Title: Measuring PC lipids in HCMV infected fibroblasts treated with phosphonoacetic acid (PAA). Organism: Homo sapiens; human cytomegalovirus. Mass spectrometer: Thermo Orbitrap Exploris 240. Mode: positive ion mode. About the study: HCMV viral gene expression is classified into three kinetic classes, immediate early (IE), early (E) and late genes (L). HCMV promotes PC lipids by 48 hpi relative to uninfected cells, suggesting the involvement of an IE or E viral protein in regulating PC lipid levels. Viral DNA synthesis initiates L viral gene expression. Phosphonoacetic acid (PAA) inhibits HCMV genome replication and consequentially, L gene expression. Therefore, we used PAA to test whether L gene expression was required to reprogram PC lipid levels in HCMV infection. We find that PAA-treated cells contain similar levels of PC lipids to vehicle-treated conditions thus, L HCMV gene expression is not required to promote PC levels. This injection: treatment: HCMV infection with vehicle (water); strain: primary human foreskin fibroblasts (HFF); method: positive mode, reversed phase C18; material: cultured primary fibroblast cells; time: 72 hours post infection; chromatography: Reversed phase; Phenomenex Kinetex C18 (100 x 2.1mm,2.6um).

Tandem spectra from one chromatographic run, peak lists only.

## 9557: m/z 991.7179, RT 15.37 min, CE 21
#1 987.8041 <100>
#2 443.8140 <92>
#3 984.8247 <89>
#4 333.2719 <73>

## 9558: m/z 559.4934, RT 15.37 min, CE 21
#1 517.4429 <100>
#2 405.2706 <56>
#3 509.3781 <53>
#4 70.8855 <48>

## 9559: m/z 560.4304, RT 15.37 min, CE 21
#1 158.9641 <100>
#2 170.1543 <93>
#3 478.2745 <42>
#4 114.1350 <41>
#5 222.0545 <40>
#6 74.9165 <37>

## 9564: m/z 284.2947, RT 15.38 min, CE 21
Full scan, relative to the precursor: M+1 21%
#1 284.2946 <100>
#2 284.0564 <1>

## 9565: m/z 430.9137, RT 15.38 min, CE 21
#1 158.9640 <100>
#2 430.9143 <16>
#3 60.0808 <9>
#4 64.9773 <7>
#5 311.2946 <4>
#6 104.9625 <3>
#7 83.8826 <3>
#8 291.1597 <3>

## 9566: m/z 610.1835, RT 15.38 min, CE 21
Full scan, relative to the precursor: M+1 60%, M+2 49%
#1 610.1837 <100>
#2 355.0705 <66>
#3 74.0965 <16>
#4 299.0632 <12>
#5 281.0501 <12>
#6 221.0842 <11>
#7 537.5331 <11>
#8 299.3051 <11>
#9 216.7510 <10>
#10 288.7109 <10>

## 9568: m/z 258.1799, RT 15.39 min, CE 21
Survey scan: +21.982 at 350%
#1 258.1791 <100>
#2 196.0050 <9>
#3 83.9262 <5>
#4 103.0636 <4>
#5 107.0869 <4>
#6 198.1848 <3>

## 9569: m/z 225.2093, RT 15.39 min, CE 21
#1 102.1276 <100>
#2 100.1121 <94>
#3 88.1121 <15>
#4 143.1184 <9>

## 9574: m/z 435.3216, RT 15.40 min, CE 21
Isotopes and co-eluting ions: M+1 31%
#1 435.3268 <100>
#2 141.9996 <33>
#3 163.5479 <27>
#4 142.6016 <27>
#5 50.3545 <27>
#6 64.5168 <26>
#7 71.0636 <26>
#8 60.6669 <25>
#9 61.1885 <24>
#10 107.2950 <24>

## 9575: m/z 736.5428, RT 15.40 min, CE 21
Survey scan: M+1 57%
#1 736.5418 <100>
#2 663.4532 <13>
#3 607.3909 <10>
#4 551.3259 <7>
#5 624.8796 <4>
#6 249.7765 <3>
#7 93.9551 <3>
#8 126.8868 <3>
#9 84.9694 <3>
#10 231.9698 <3>

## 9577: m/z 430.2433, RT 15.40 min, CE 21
#1 158.9639 <100>
#2 430.2428 <57>
#3 64.9775 <14>
#4 60.0808 <9>
#5 294.9364 <4>
#6 53.0271 <4>
#7 134.1673 <4>
#8 187.9714 <4>
#9 163.9237 <4>
#10 204.9988 <4>

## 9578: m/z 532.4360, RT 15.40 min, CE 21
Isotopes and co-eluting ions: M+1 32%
#1 142.1227 <100>
#2 109.9759 <32>
#3 103.8971 <31>
#4 306.2353 <31>
#5 494.2851 <31>
#6 467.4424 <31>
#7 92.8602 <29>
#8 493.1034 <28>

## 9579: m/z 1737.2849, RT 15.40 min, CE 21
#1 500.8673 <100>
#2 1467.7303 <86>
#3 1188.1470 <84>
#4 169.6211 <76>
#5 387.9178 <73>
#6 297.4916 <69>

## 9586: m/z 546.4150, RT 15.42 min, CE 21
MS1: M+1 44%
#1 156.1384 <100>
#2 158.9639 <47>
#3 81.1101 <32>

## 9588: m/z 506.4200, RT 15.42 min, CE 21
#1 102.1276 <100>
#2 347.3279 <66>
#3 87.9527 <65>
#4 333.7275 <63>
#5 401.7487 <59>
#6 55.0468 <54>

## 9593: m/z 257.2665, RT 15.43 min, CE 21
#1 257.2668 <100>
#2 195.0131 <4>
#3 196.0049 <2>
#4 205.7783 <1>
#5 100.0224 <1>

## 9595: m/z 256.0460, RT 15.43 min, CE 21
#1 256.0460 <100>
#2 194.0092 <63>
#3 88.0756 <9>
#4 125.1075 <8>

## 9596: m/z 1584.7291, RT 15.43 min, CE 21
#1 950.2877 <100>
#2 807.6307 <91>
#3 379.1479 <88>
#4 177.7331 <86>
#5 180.3630 <83>
#6 1455.9041 <81>
#7 624.8505 <80>
#8 1166.2559 <78>
#9 1032.8286 <77>
#10 166.0743 <73>

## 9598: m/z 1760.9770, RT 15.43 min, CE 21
#1 1760.9546 <100>
#2 355.0692 <32>
#3 429.0888 <23>
#4 356.0721 <16>
#5 281.0515 <15>
#6 299.0611 <13>
#7 359.0288 <12>
#8 279.2713 <12>
#9 341.0188 <12>
#10 835.6528 <12>

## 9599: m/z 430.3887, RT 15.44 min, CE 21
#1 158.9641 <100>
#2 60.0808 <13>
#3 64.9774 <12>
#4 430.3894 <9>
#5 360.0294 <5>
#6 294.9404 <5>
#7 311.2931 <4>

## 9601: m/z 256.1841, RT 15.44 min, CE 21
#1 256.1841 <100>
#2 194.0092 <4>
#3 125.1074 <1>
#4 174.1058 <1>
#5 157.0792 <1>

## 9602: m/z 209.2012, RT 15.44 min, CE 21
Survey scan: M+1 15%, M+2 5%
#1 209.2010 <100>
#2 149.0233 <4>
#3 167.0339 <1>

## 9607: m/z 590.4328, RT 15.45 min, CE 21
#1 102.1276 <100>
#2 590.4304 <21>
#3 75.4549 <21>
#4 83.5909 <19>
#5 135.5221 <18>
#6 322.2122 <17>
#7 93.6995 <16>
#8 73.2412 <16>
#9 151.2200 <16>
#10 64.1967 <15>

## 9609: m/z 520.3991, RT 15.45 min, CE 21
#1 339.1166 <100>
#2 452.1396 <88>
#3 97.1127 <81>
#4 290.3328 <75>
#5 197.0243 <74>
#6 502.4913 <71>
#7 127.0486 <71>

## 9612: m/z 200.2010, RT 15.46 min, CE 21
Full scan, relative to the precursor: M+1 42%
#1 200.2008 <100>
#2 140.1433 <32>

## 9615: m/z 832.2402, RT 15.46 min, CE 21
#1 832.2386 <100>
#2 355.0698 <61>
#3 299.0622 <22>
#4 149.0450 <12>
#5 221.0842 <12>
#6 429.0905 <12>
#7 281.0522 <11>
#8 344.9764 <8>
#9 415.0363 <8>
#10 239.0948 <7>

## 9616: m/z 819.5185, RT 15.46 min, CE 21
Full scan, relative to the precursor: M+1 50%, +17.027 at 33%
#1 202.0887 <100>
#2 156.1749 <69>
#3 682.0642 <60>
#4 339.1826 <58>
#5 102.1276 <58>
#6 102.0237 <57>
#7 407.0884 <56>
#8 179.9215 <54>
#9 116.0068 <51>
#10 150.1108 <46>

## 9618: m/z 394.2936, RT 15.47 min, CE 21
#1 209.1171 <100>
#2 71.0855 <92>
#3 68.0735 <52>
#4 53.9018 <50>
#5 112.1230 <48>
#6 90.1207 <47>
#7 103.1222 <47>
#8 103.9170 <47>
#9 151.1096 <44>

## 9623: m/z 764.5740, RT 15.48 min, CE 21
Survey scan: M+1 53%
#1 102.1277 <100>
#2 764.5743 <35>

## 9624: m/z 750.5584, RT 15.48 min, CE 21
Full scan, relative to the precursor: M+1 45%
#1 88.1120 <100>
#2 750.5581 <61>
